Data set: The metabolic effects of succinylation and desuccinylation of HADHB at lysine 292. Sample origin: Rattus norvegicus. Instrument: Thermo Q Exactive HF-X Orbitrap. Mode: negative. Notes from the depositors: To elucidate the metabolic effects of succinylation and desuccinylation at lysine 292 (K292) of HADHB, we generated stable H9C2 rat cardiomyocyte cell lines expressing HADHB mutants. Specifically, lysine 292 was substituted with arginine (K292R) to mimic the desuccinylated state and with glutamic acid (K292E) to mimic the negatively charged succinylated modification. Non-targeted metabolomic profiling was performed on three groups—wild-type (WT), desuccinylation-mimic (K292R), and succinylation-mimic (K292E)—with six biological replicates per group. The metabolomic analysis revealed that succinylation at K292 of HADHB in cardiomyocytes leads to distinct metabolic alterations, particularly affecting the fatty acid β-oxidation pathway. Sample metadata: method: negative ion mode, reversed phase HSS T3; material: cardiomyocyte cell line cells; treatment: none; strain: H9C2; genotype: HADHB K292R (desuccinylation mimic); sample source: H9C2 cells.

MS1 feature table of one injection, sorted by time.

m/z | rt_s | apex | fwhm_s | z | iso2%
505.9875 | 256 | 9.7e5 | 17 | - | -
102.0267 | 256 | 8.6e5 | 17 | - | -
302.1431 | 256 | 3.8e6 | 4 | - | -
414.1321 | 256 | 2.2e6 | 5 | - | -
276.9742 | 256 | 2.1e6 | 6 | - | -
442.0155 | 256 | 1.3e6 | 14 | - | -
324.1239 | 256 | 8.3e5 | 3 | - | -
132.0293 | 256 | 7.4e5 | 15 | - | -
110.0234 | 256 | 5.9e5 | 11 | - | -
145.0861 | 257 | 6.5e6 | 6 | - | -
99.0441 | 257 | 1.1e6 | 13 | - | -
106.9796 | 257 | 1.0e6 | 17 | - | -
111.0803 | 257 | 7.3e5 | 7 | - | -
87.0440 | 257 | 7.3e5 | 17 | - | -
297.1334 | 257 | 7.0e5 | 4 | - | -
97.0284 | 257 | 5.8e5 | 17 | - | -
125.0482 | 257 | 5.6e5 | 6 | - | -
88.0109 | 257 | 5.1e5 | 4 | - | -
227.0921 | 258 | 3.1e6 | 6 | - | -
119.9459 | 258 | 9.0e5 | 27 | - | -
225.1123 | 258 | 8.7e5 | 17 | - | -
141.0910 | 258 | 7.8e5 | 16 | - | -
224.0278 | 259 | 6.7e6 | 5 | - | -
279.0114 | 259 | 4.6e6 | 5 | - | -
225.0073 | 259 | 3.3e6 | 5 | - | -
301.0589 | 259 | 3.2e6 | 4 | - | -
233.0847 | 259 | 9.2e5 | 7 | - | -
368.1063 | 259 | 8.5e5 | 5 | - | -
274.8874 | 259 | 6.8e5 | 16 | - | -
181.0522 | 259 | 5.2e5 | 5 | - | -
225.0247 | 259 | 3.5e6 | 5 | - | -
278.0159 | 259 | 1.6e6 | 5 | - | -
247.0601 | 259 | 9.8e5 | 7 | - | -
127.0573 | 259 | 5.3e5 | 4 | - | -
150.8855 | 259 | 5.2e5 | 13 | - | -
118.9683 | 260 | 2.6e6 | 60 | - | -
145.0608 | 260 | 1.0e6 | 16 | - | -
217.0472 | 260 | 7.9e5 | 5 | - | -
91.0543 | 260 | 7.5e5 | 5 | - | -
229.1077 | 260 | 5.8e5 | 11 | - | -
136.8618 | 260 | 5.7e5 | 5 | - | -
328.0582 | 260 | 5.5e5 | 9 | - | -
524.9291 | 260 | 5.1e5 | 5 | - | -
574.2262 | 261 | 2.1e6 | 6 | 1 | -
215.1280 | 261 | 1.2e6 | 6 | - | -
142.0499 | 261 | 1.0e6 | 18 | - | -
207.0223 | 262 | 1.2e6 | 4 | - | -
213.0557 | 262 | 7.7e5 | 12 | - | -
108.9009 | 262 | 6.7e5 | 14 | - | -
133.0493 | 262 | 6.3e5 | 13 | - | -
127.0137 | 262 | 6.1e5 | 11 | - | -
198.9748 | 262 | 6.1e5 | 16 | - | -
214.1446 | 263 | 4.2e6 | 4 | - | -
186.1126 | 263 | 2.1e6 | 8 | - | -
446.1946 | 263 | 1.7e6 | 11 | 1 | -
522.1574 | 263 | 1.3e6 | 4 | - | -
335.1079 | 263 | 9.6e5 | 5 | - | -
474.1439 | 263 | 8.7e5 | 5 | - | -
233.0427 | 263 | 5.9e5 | 4 | - | -
216.1061 | 264 | 9.3e5 | 5 | - | -
113.9879 | 264 | 7.7e5 | 15 | - | -
165.0910 | 265 | 1.3e6 | 6 | - | -
219.0657 | 265 | 1.3e6 | 6 | - | -
218.9646 | 265 | 6.4e5 | 8 | - | -
96.9758 | 265 | 5.5e5 | 8 | - | -
185.0812 | 265 | 2.3e6 | 23 | - | -
243.1240 | 265 | 1.5e6 | 6 | - | -
387.1502 | 265 | 1.2e6 | 5 | - | -
251.1111 | 265 | 1.0e6 | 3 | - | -
295.1179 | 265 | 8.1e5 | 10 | - | -
388.1526 | 265 | 7.0e5 | 5 | - | -
414.0857 | 265 | 6.4e5 | 5 | - | -
338.1416 | 265 | 6.0e5 | 3 | - | -
375.1645 | 265 | 5.6e5 | 5 | - | -
116.9325 | 265 | 5.3e5 | 9 | - | -
166.0135 | 266 | 6.0e6 | 8 | - | -
177.0550 | 266 | 5.2e6 | 6 | 1 | -
113.0595 | 266 | 5.0e6 | 6 | 1 | -
623.2609 | 266 | 4.4e6 | 5 | 1 | 54
378.1070 | 266 | 1.5e6 | 8 | - | -
245.1388 | 266 | 1.3e6 | 5 | - | -
168.1019 | 266 | 1.2e6 | 5 | - | -
197.0811 | 266 | 1.1e6 | 8 | - | -
265.1054 | 266 | 9.4e5 | 6 | - | -
260.9751 | 266 | 9.0e5 | 16 | - | -
305.0226 | 266 | 8.8e5 | 17 | - | -
427.1658 | 266 | 8.3e5 | 4 | - | -
139.1115 | 266 | 8.0e5 | 10 | - | -
411.1938 | 266 | 6.9e5 | 3 | - | -
153.0910 | 266 | 6.5e5 | 14 | - | -
546.1925 | 266 | 6.4e5 | 5 | - | -
632.2837 | 266 | 6.2e5 | 5 | - | -
149.0235 | 266 | 5.6e5 | 13 | - | -
176.0917 | 266 | 5.4e5 | 10 | - | -
449.1482 | 266 | 5.2e5 | 4 | - | -
195.0639 | 267 | 1.9e6 | 6 | - | -
179.0341 | 267 | 1.5e6 | 9 | - | -
133.0647 | 267 | 1.3e6 | 7 | - | -
208.9301 | 267 | 9.3e5 | 15 | - | -
327.1387 | 267 | 8.5e5 | 8 | - | -
112.9981 | 267 | 6.9e5 | 16 | - | -
236.9701 | 267 | 6.7e5 | 16 | - | -
131.0898 | 267 | 5.9e5 | 10 | - | -
264.1275 | 268 | 9.6e5 | 3 | - | -
196.0244 | 268 | 9.4e5 | 8 | - | -
294.1367 | 268 | 5.8e5 | 5 | - | -
215.0323 | 268 | 5.6e5 | 14 | - | -
101.0192 | 268 | 5.1e5 | 5 | - | -
144.0291 | 268 | 5.0e5 | 5 | - | -
299.0259 | 268 | 2.8e6 | 5 | - | -
506.6910 | 268 | 2.3e6 | 5 | 2 | -
199.0968 | 268 | 1.6e6 | 35 | - | -
303.0896 | 268 | 1.4e6 | 8 | - | -
353.0124 | 268 | 1.2e6 | 5 | - | -
384.1213 | 268 | 1.1e6 | 5 | - | -
143.0203 | 268 | 5.6e5 | 10 | - | -
193.0496 | 268 | 5.3e5 | 8 | - | -
125.0591 | 269 | 9.4e5 | 4 | - | -
180.9778 | 269 | 8.8e5 | 6 | - | -
300.0255 | 269 | 7.3e5 | 5 | - | -
146.0365 | 269 | 6.2e5 | 4 | - | -
294.4794 | 269 | 6.0e5 | 11 | - | -
178.9721 | 270 | 5.5e6 | 65 | - | -
243.0099 | 270 | 4.8e6 | 22 | - | -
208.0064 | 270 | 2.4e6 | 4 | - | -
255.1227 | 270 | 2.3e6 | 8 | - | -
223.0184 | 270 | 2.0e6 | 8 | - | -
181.0859 | 270 | 1.0e6 | 11 | - | -
229.1434 | 270 | 9.7e5 | 8 | - | -
197.0215 | 270 | 9.7e5 | 17 | - | -
358.1326 | 270 | 8.5e5 | 8 | - | -
102.0185 | 270 | 7.7e5 | 5 | - | -
273.1348 | 270 | 7.6e5 | 4 | - | -
366.1908 | 270 | 6.6e5 | 3 | - | -
126.0736 | 270 | 5.1e5 | 3 | - | -
94.9894 | 270 | 5.0e5 | 14 | - | -
78.9607 | 270 | 5.0e5 | 13 | - | -
211.0969 | 271 | 1.6e6 | 9 | - | -
85.0283 | 271 | 1.0e6 | 8 | - | -
238.0743 | 271 | 6.7e5 | 4 | - | -
167.1071 | 271 | 6.1e5 | 10 | - | -
161.0600 | 271 | 5.9e5 | 4 | - | -
165.0303 | 271 | 5.4e5 | 9 | - | -
524.2066 | 271 | 3.1e6 | 4 | - | -
299.0518 | 273 | 1.4e6 | 3 | - | -
123.0077 | 273 | 7.7e5 | 16 | - | -
322.9926 | 274 | 4.0e6 | 4 | - | -
207.9594 | 274 | 3.7e6 | 6 | - | -
251.0923 | 274 | 3.0e6 | 5 | - | -
120.0373 | 274 | 2.8e6 | 302 | - | -
269.9605 | 274 | 1.7e6 | 5 | - | -
209.9569 | 274 | 1.4e6 | 5 | - | -
301.0049 | 274 | 1.1e6 | 7 | - | -
132.9906 | 274 | 1.1e6 | 20 | - | -
225.0244 | 274 | 4.0e6 | 5 | - | -
150.4834 | 274 | 2.5e6 | 4 | - | -
149.5202 | 274 | 2.4e6 | 4 | - | -
148.9927 | 274 | 1.7e6 | 4 | - | -
108.0206 | 274 | 1.4e6 | 4 | - | -
146.9822 | 274 | 1.3e6 | 28 | - | -
346.0547 | 274 | 8.6e5 | 21 | - | -
277.0157 | 275 | 6.7e6 | 4 | - | -
225.0072 | 275 | 4.3e6 | 5 | - | -
279.0115 | 275 | 2.5e6 | 4 | - | -
294.1472 | 275 | 2.2e6 | 4 | - | -
301.0599 | 275 | 1.9e6 | 4 | - | -
176.9349 | 275 | 9.7e5 | 24 | - | -
132.0292 | 276 | 7.3e5 | 15 | - | -
299.0261 | 277 | 5.4e6 | 4 | 1 | -
239.0770 | 277 | 3.1e6 | 280 | - | -
470.1409 | 277 | 2.3e6 | 4 | - | -
145.0608 | 277 | 8.5e5 | 19 | - | -
111.0075 | 277 | 7.8e5 | 76 | - | -
554.2149 | 277 | 3.0e6 | 4 | - | -
291.0607 | 277 | 1.5e6 | 11 | - | -
353.0129 | 277 | 1.3e6 | 4 | - | -
275.0958 | 277 | 1.2e6 | 7 | - | -
88.0030 | 277 | 1.0e6 | 99 | - | -
335.1076 | 277 | 7.5e5 | 3 | - | -
309.0799 | 277 | 6.8e5 | 4 | - | -
134.9423 | 278 | 1.1e6 | 50 | - | -
326.1095 | 278 | 1.1e6 | 55 | - | -
265.1057 | 278 | 8.8e5 | 5 | - | -
189.1126 | 279 | 5.2e6 | 13 | - | -
181.1224 | 279 | 1.3e6 | 4 | - | -
322.1658 | 279 | 1.3e6 | 7 | - | -
316.1583 | 279 | 1.2e6 | 4 | - | -
244.9844 | 279 | 9.0e5 | 51 | - | -
241.1071 | 279 | 7.0e5 | 11 | - | -
155.0703 | 280 | 4.6e6 | 5 | - | -
318.0192 | 280 | 3.3e6 | 9 | - | -
168.1021 | 280 | 2.7e6 | 4 | - | -
223.0955 | 280 | 2.3e6 | 4 | - | -
208.9834 | 280 | 1.1e6 | 9 | - | -
398.1268 | 280 | 1.0e6 | 6 | - | -
319.0099 | 280 | 2.2e6 | 9 | - | -
231.1229 | 280 | 1.1e6 | 11 | - | -
231.0579 | 280 | 1.0e6 | 7 | - | -
133.0647 | 280 | 1.0e6 | 6 | - | -
191.0552 | 280 | 5.4e5 | 12 | - | -
116.0422 | 280 | 5.1e5 | 11 | - | -
177.0549 | 281 | 5.1e6 | 6 | - | -
171.0846 | 281 | 1.7e6 | 10 | - | -
269.1391 | 281 | 1.2e6 | 17 | - | -
297.4432 | 281 | 9.7e5 | 5 | - | -
193.0841 | 281 | 8.1e5 | 9 | - | -
153.0545 | 281 | 7.6e5 | 8 | - | -
259.1184 | 281 | 7.5e5 | 7 | - | -
384.1451 | 281 | 7.2e5 | 4 | - | -
229.0613 | 282 | 2.5e6 | 12 | - | -
219.1057 | 282 | 2.4e6 | 4 | - | -
160.8413 | 282 | 1.4e6 | 47 | - | -
225.0891 | 282 | 8.4e5 | 9 | - | -
343.2106 | 282 | 7.1e5 | 4 | - | -
245.1387 | 282 | 6.6e5 | 10 | - | -
365.1945 | 282 | 6.1e5 | 4 | - | -
127.1119 | 283 | 8.9e5 | 8 | - | -
99.0440 | 283 | 7.3e5 | 76 | - | -
271.1163 | 283 | 6.9e5 | 10 | - | -
93.0334 | 283 | 6.0e5 | 38 | - | -
168.0296 | 283 | 5.7e6 | 4 | 1 | -
415.0932 | 283 | 5.6e6 | 6 | 1 | -
391.0512 | 283 | 4.0e6 | 5 | 1 | 42
431.0689 | 283 | 3.7e6 | 5 | 1 | -
369.0657 | 283 | 2.6e6 | 5 | 1 | 34
117.0335 | 283 | 1.9e6 | 6 | - | -
256.9943 | 283 | 1.8e6 | 9 | - | -
453.0506 | 283 | 1.7e6 | 5 | - | -
255.1226 | 283 | 1.6e6 | 7 | - | -
139.1115 | 283 | 1.5e6 | 10 | - | -
273.1337 | 283 | 8.4e5 | 16 | - | -
162.8925 | 283 | 6.5e5 | 39 | - | -
101.0194 | 283 | 6.5e5 | 12 | - | -
127.0137 | 283 | 5.6e5 | 31 | - | -
211.1335 | 284 | 4.0e6 | 5 | 1 | -
227.2007 | 284 | 1.6e6 | 100 | - | -
271.1540 | 284 | 1.5e6 | 5 | - | -
211.0423 | 284 | 8.6e5 | 4 | - | -
169.0498 | 284 | 8.4e5 | 7 | - | -
207.0783 | 284 | 8.3e5 | 9 | - | -
460.2110 | 284 | 8.2e5 | 13 | - | -
141.0546 | 284 | 7.3e5 | 8 | - | -
429.2156 | 284 | 5.8e5 | 5 | - | -
433.0162 | 284 | 5.7e5 | 4 | - | -
277.1075 | 285 | 3.0e6 | 6 | - | -
229.1432 | 285 | 2.1e6 | 5 | - | -
207.1034 | 285 | 5.9e5 | 13 | - | -
606.0751 | 285 | 5.5e5 | 10 | - | -
164.8355 | 285 | 5.4e5 | 10 | - | -
281.1395 | 286 | 2.5e6 | 7 | - | -
700.1337 | 286 | 1.0e6 | 4 | - | -
282.0568 | 286 | 8.4e5 | 6 | - | -
427.1895 | 286 | 7.1e5 | 4 | - | -
180.0295 | 286 | 3.5e6 | 6 | - | -
318.5892 | 286 | 1.6e6 | 13 | - | -
131.0705 | 286 | 1.1e6 | 65 | - | -
153.0911 | 286 | 6.8e5 | 19 | - | -
167.1069 | 286 | 5.7e5 | 7 | - | -
345.2271 | 286 | 5.5e5 | 16 | - | -
187.1334 | 287 | 3.8e6 | 4 | - | -
99.0078 | 287 | 1.4e6 | 96 | - | -
294.4802 | 287 | 9.2e5 | 33 | - | -
120.0115 | 287 | 5.8e5 | 4 | - | -
340.1219 | 288 | 4.1e6 | 7 | 1 | -
342.1475 | 288 | 2.0e6 | 7 | - | -
279.1236 | 288 | 1.6e6 | 6 | - | -
163.0757 | 288 | 9.3e5 | 10 | - | -
282.9661 | 288 | 7.9e5 | 40 | - | -
205.0865 | 288 | 6.9e5 | 16 | - | -
198.0402 | 288 | 6.8e5 | 4 | - | -
301.2017 | 288 | 5.0e5 | 4 | - | -
492.1241 | 289 | 6.4e6 | 4 | - | -
568.1198 | 289 | 1.1e6 | 4 | - | -
250.1080 | 289 | 6.4e5 | 4 | - | -
285.0335 | 289 | 3.3e6 | 4 | - | -
223.0826 | 289 | 1.5e6 | 4 | - | -
364.9823 | 289 | 9.1e5 | 8 | - | -
155.1068 | 289 | 6.9e5 | 16 | - | -
590.0998 | 289 | 6.5e5 | 3 | - | -
208.0624 | 289 | 5.8e5 | 23 | - | -
301.0232 | 289 | 5.2e5 | 5 | - | -
301.0049 | 289 | 5.0e5 | 4 | - | -
174.9457 | 289 | 5.0e5 | 4 | - | -
259.1122 | 290 | 1.8e6 | 7 | - | -
272.0886 | 290 | 1.0e6 | 7 | - | -
638.1876 | 290 | 6.1e5 | 12 | - | -
614.2211 | 291 | 1.1e6 | 4 | - | -
236.0952 | 291 | 9.1e5 | 7 | - | -
259.0096 | 291 | 9.1e5 | 7 | - | -
524.9290 | 291 | 6.7e5 | 43 | - | -
259.1545 | 291 | 6.5e5 | 6 | - | -
401.0933 | 291 | 6.2e5 | 4 | - | -
144.9906 | 291 | 6.1e5 | 38 | - | -
287.1393 | 292 | 3.3e6 | 4 | - | -
193.0985 | 292 | 3.2e6 | 11 | - | -
260.1047 | 292 | 2.3e6 | 7 | - | -
299.0952 | 292 | 2.0e6 | 7 | - | -
171.0269 | 292 | 1.6e6 | 67 | - | -
207.1414 | 292 | 1.4e6 | 4 | - | -
184.1043 | 292 | 1.4e6 | 7 | - | -
302.1068 | 292 | 1.3e6 | 4 | - | -
193.0896 | 292 | 1.2e6 | 7 | - | -
140.0345 | 292 | 6.2e5 | 14 | - | -
246.1033 | 292 | 5.9e5 | 3 | - | -
173.0447 | 292 | 5.6e5 | 7 | - | -
362.1060 | 292 | 5.2e5 | 4 | - | -
124.1322 | 292 | 4.9e6 | 4 | - | -
253.1436 | 292 | 3.1e6 | 4 | - | -
361.0426 | 292 | 2.2e6 | 9 | - | -
186.1659 | 292 | 1.7e6 | 4 | - | -
154.0912 | 292 | 1.4e6 | 4 | - | -
354.0518 | 292 | 8.0e5 | 12 | - | -
207.0683 | 292 | 7.8e5 | 11 | - | -
572.2121 | 292 | 7.5e5 | 7 | - | -
181.0859 | 292 | 7.0e5 | 22 | - | -
97.0285 | 292 | 6.7e5 | 12 | - | -
427.0237 | 292 | 6.1e5 | 13 | - | -
166.0133 | 293 | 1.9e6 | 8 | - | -
308.0987 | 293 | 1.9e6 | 154 | - | -
290.1509 | 293 | 7.8e5 | 7 | - | -
255.0685 | 293 | 6.3e5 | 4 | - | -
278.1428 | 294 | 2.3e6 | 4 | - | -
247.0972 | 294 | 1.1e6 | 10 | - | -
136.8616 | 294 | 7.6e5 | 19 | - | -
213.1124 | 295 | 3.5e6 | 8 | - | -
197.0794 | 295 | 2.0e6 | 5 | - | -
133.0131 | 295 | 5.4e5 | 70 | - | -
246.1699 | 295 | 6.8e6 | 4 | 1 | -
147.0440 | 295 | 4.2e6 | 4 | - | -
222.1254 | 295 | 1.6e6 | 4 | - | -
230.1218 | 295 | 1.1e6 | 6 | - | -
514.1681 | 295 | 1.1e6 | 4 | - | -
351.1117 | 295 | 9.8e5 | 10 | - | -
274.2016 | 295 | 8.3e5 | 3 | - | -
235.0997 | 295 | 6.3e5 | 12 | - | -
315.2284 | 295 | 6.2e5 | 3 | - | -
224.1220 | 295 | 5.7e5 | 4 | - | -
556.2303 | 296 | 6.6e6 | 4 | - | -
334.5753 | 296 | 1.0e6 | 12 | - | -
355.1691 | 296 | 8.4e5 | 4 | - | -
502.1124 | 296 | 8.3e5 | 3 | - | -
267.1225 | 296 | 8.0e5 | 15 | - | -
558.2284 | 297 | 4.6e6 | 9 | 1 | -
308.1635 | 297 | 2.9e6 | 4 | - | -
156.9900 | 297 | 2.3e6 | 104 | - | -
370.1676 | 297 | 1.6e6 | 4 | - | -
125.0597 | 297 | 8.3e5 | 9 | - | -
217.0023 | 298 | 3.1e6 | 99 | - | -
283.1367 | 298 | 2.3e6 | 4 | - | -
330.1744 | 298 | 9.7e5 | 6 | - | -
167.0704 | 298 | 3.2e6 | 5 | - | -
178.0863 | 298 | 1.7e6 | 4 | - | -
568.1779 | 298 | 6.7e5 | 4 | - | -
176.0917 | 298 | 5.8e5 | 53 | - | -
316.9784 | 298 | 5.1e5 | 25 | - | -
544.1774 | 299 | 2.1e6 | 4 | - | -
616.2912 | 299 | 1.3e6 | 8 | - | -
231.1237 | 299 | 7.9e5 | 8 | - | -
199.1329 | 300 | 6.4e6 | 5 | 1 | -
255.0898 | 300 | 5.1e5 | 8 | - | -
259.1003 | 301 | 4.0e6 | 12 | - | -
279.1213 | 301 | 2.4e6 | 8 | - | -
223.0181 | 301 | 1.7e6 | 29 | - | -
359.1651 | 301 | 1.3e6 | 5 | - | -
157.0497 | 301 | 7.6e5 | 75 | - | -
233.0942 | 301 | 6.8e5 | 5 | - | -
618.3023 | 301 | 6.4e5 | 8 | - | -
141.0548 | 301 | 6.0e5 | 56 | - | -
96.9758 | 301 | 5.9e5 | 19 | - | -
131.0897 | 301 | 5.4e5 | 28 | - | -
580.2153 | 301 | 5.3e5 | 7 | - | -
211.0964 | 301 | 1.7e6 | 8 | - | -
163.0917 | 301 | 1.1e6 | 13 | - | -
243.1235 | 301 | 9.5e5 | 7 | - | -
167.1067 | 301 | 6.7e5 | 12 | - | -
132.0292 | 302 | 5.1e5 | 17 | - | -
255.1598 | 302 | 5.0e5 | 5 | - | -
377.0364 | 303 | 1.5e6 | 9 | - | -
102.0550 | 303 | 7.2e5 | 37 | - | -
163.0392 | 303 | 6.3e5 | 35 | - | -
158.0600 | 304 | 2.3e6 | 15 | - | -
269.0882 | 304 | 1.7e6 | 13 | - | -
160.0517 | 304 | 1.4e6 | 4 | - | -
586.2413 | 304 | 1.4e6 | 5 | - | -
151.0505 | 304 | 1.4e6 | 5 | - | -
257.0584 | 304 | 9.0e5 | 4 | - | -
165.0546 | 304 | 8.9e5 | 5 | - | -
174.9459 | 304 | 6.9e5 | 29 | - | -
83.0240 | 304 | 6.2e5 | 8 | - | -
270.9548 | 304 | 5.5e5 | 4 | - | -
285.1704 | 304 | 5.2e5 | 7 | - | -
181.9731 | 304 | 6.5e6 | 5 | 1 | 8
195.1017 | 304 | 5.0e6 | 4 | 1 | -
227.1290 | 304 | 4.2e6 | 6 | 1 | -
127.0755 | 304 | 3.7e6 | 7 | - | -
287.1509 | 304 | 2.6e6 | 5 | - | -
193.0502 | 304 | 1.9e6 | 7 | - | -
192.9445 | 304 | 1.9e6 | 5 | - | -
237.1110 | 304 | 1.8e6 | 4 | - | -
590.2012 | 304 | 1.5e6 | 3 | - | -
